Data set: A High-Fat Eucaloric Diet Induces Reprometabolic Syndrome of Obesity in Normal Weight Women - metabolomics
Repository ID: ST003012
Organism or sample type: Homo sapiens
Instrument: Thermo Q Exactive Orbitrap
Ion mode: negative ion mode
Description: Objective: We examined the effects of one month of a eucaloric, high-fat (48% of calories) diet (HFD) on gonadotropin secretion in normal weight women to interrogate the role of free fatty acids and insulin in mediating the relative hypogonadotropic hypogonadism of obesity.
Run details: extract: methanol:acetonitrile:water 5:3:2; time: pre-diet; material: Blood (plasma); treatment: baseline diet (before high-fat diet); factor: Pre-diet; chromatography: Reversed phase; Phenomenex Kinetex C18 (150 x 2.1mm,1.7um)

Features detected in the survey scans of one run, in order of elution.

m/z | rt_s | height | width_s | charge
722.895 | 89 | 6.7e4 | 4 | -
466.975 | 89 | 5.7e4 | 5 | -
790.882 | 89 | 4.3e4 | 4 | -
520.947 | 89 | 2.6e4 | 5 | -
670.879 | 89 | 2.2e4 | 2 | -
538.910 | 89 | 1.8e4 | 4 | -
248.997 | 90 | 1.7e5 | 11 | -
616.930 | 90 | 1.3e5 | 4 | -
382.956 | 90 | 1.1e5 | 7 | -
586.919 | 90 | 1.0e5 | 5 | -
600.935 | 90 | 7.3e4 | 4 | -
684.919 | 90 | 6.2e4 | 4 | -
250.965 | 90 | 3.9e4 | 6 | -
766.921 | 90 | 3.2e4 | 3 | -
656.863 | 90 | 3.2e4 | 3 | -
536.885 | 90 | 3.0e4 | 4 | -
549.945 | 90 | 3.0e4 | 6 | -
588.877 | 90 | 2.8e4 | 6 | -
462.950 | 90 | 2.7e4 | 7 | -
738.867 | 90 | 2.4e4 | 3 | -
468.932 | 90 | 1.6e4 | 3 | -
131.035 | 90 | 1.4e4 | 8 | -
748.868 | 90 | 1.4e4 | 3 | -
126.995 | 90 | 8.4e4 | 3 | -
448.934 | 90 | 2.4e4 | 6 | -
700.890 | 90 | 1.6e4 | 2 | -
872.883 | 90 | 1.5e4 | 3 | -
464.959 | 91 | 6.3e4 | 8 | -
780.938 | 91 | 2.8e4 | 4 | -
617.933 | 91 | 2.3e4 | 4 | -
576.973 | 91 | 3.5e5 | 6 | -
562.957 | 91 | 3.2e5 | 5 | 1
548.942 | 91 | 2.5e5 | 5 | -
644.961 | 91 | 2.2e5 | 5 | 1
630.945 | 91 | 1.8e5 | 4 | 1
331.000 | 91 | 1.8e5 | 7 | 1
345.983 | 91 | 1.3e5 | 9 | 1
398.987 | 91 | 1.1e5 | 8 | -
712.951 | 91 | 9.2e4 | 3 | -
668.923 | 91 | 8.4e4 | 4 | -
532.947 | 91 | 8.0e4 | 6 | -
726.966 | 91 | 7.1e4 | 6 | -
698.935 | 91 | 6.9e4 | 4 | -
750.926 | 91 | 5.9e4 | 4 | -
546.963 | 91 | 5.8e4 | 5 | -
736.910 | 91 | 5.1e4 | 4 | -
632.904 | 91 | 5.1e4 | 3 | -
682.938 | 91 | 5.0e4 | 6 | -
804.897 | 91 | 4.4e4 | 4 | -
361.000 | 91 | 4.3e4 | 7 | -
794.954 | 91 | 4.2e4 | 4 | -
764.941 | 91 | 4.0e4 | 4 | -
714.906 | 91 | 3.9e4 | 3 | -
628.966 | 91 | 3.8e4 | 6 | -
832.929 | 91 | 3.6e4 | 4 | -
808.968 | 91 | 3.3e4 | 4 | -
478.975 | 91 | 3.3e4 | 7 | -
618.887 | 91 | 3.2e4 | 5 | -
818.913 | 91 | 3.2e4 | 5 | -
467.943 | 91 | 3.1e4 | 7 | -
796.910 | 91 | 3.0e4 | 6 | -
602.893 | 91 | 2.8e4 | 4 | -
112.952 | 91 | 2.6e4 | 15 | -
778.956 | 91 | 2.5e4 | 3 | -
900.916 | 91 | 2.2e4 | 2 | -
428.988 | 91 | 2.2e4 | 6 | -
476.965 | 91 | 2.2e4 | 7 | -
820.872 | 91 | 2.1e4 | 3 | -
133.051 | 91 | 1.7e4 | 5 | -
710.969 | 91 | 1.7e4 | 4 | -
147.066 | 91 | 1.6e4 | 3 | -
874.842 | 91 | 1.5e4 | 2 | -
126.995 | 91 | 9.6e4 | 3 | -
740.981 | 91 | 6.9e4 | 5 | -
614.950 | 91 | 5.2e4 | 5 | -
396.972 | 91 | 4.8e4 | 7 | -
696.954 | 91 | 3.9e4 | 5 | -
126.961 | 91 | 3.3e4 | 9 | -
560.978 | 91 | 2.7e4 | 6 | -
822.983 | 91 | 2.3e4 | 4 | -
846.943 | 91 | 2.1e4 | 3 | -
349.061 | 91 | 1.6e4 | 3 | -
633.036 | 92 | 3.0e4 | 5 | -
590.989 | 93 | 3.2e5 | 5 | 1
537.017 | 93 | 2.7e5 | 5 | 1
605.005 | 93 | 2.5e5 | 5 | 1
469.029 | 93 | 2.3e5 | 6 | 1
592.947 | 93 | 2.0e5 | 7 | 1
658.977 | 93 | 1.9e5 | 5 | 1
672.993 | 93 | 1.6e5 | 5 | 1
263.013 | 93 | 1.3e5 | 9 | -
674.951 | 93 | 1.3e5 | 5 | 1
126.995 | 93 | 1.2e5 | 4 | -
263.980 | 93 | 1.2e5 | 11 | -
660.935 | 93 | 1.1e5 | 5 | 1
687.008 | 93 | 1.1e5 | 4 | -
619.020 | 93 | 1.0e5 | 5 | -
127.004 | 93 | 9.8e4 | 11 | -
551.033 | 93 | 9.1e4 | 5 | -
413.003 | 93 | 7.3e4 | 7 | -
